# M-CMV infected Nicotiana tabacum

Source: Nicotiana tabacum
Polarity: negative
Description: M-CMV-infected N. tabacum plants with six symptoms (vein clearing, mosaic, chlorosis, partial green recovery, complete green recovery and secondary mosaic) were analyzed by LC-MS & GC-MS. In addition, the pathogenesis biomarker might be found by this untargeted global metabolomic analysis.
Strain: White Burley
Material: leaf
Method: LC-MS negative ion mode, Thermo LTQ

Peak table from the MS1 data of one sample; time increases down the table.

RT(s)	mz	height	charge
86	300.2	6.8e2	-
86	274.0	5.2e2	-
87	421.2	3.0e3	1
87	293.1	2.1e3	-
87	210.2	1.6e3	-
87	382.3	7.9e2	-
87	142.1	3.1e3	-
87	384.2	6.3e2	-
87	459.3	5.9e2	-
87	297.2	1.5e3	-
87	433.1	8.9e2	-
87	343.2	8.9e2	-
87	271.2	8.3e2	-
87	278.3	7.8e2	-
87	665.1	7.7e2	1
88	301.2	1.3e3	-
88	206.1	1.2e3	-
89	352.9	3.4e3	1
89	515.4	1.5e3	-
89	309.1	7.3e2	-
90	316.4	1.3e3	-
90	500.2	1.5e3	-
90	634.2	1.4e3	1
90	548.2	1.3e3	-
90	307.1	1.0e3	-
90	373.3	9.2e2	-
90	348.0	8.7e2	-
90	323.2	8.3e2	-
90	381.1	5.3e2	-
91	515.2	2.1e3	1
91	245.1	1.7e3	-
91	335.1	1.6e3	-
91	188.1	1.4e3	-
91	236.1	1.4e3	-
92	228.1	1.6e3	-
92	474.3	5.2e2	1
92	293.1	1.8e3	-
92	267.1	1.4e3	-
92	367.1	8.2e2	-
92	357.2	7.0e2	-
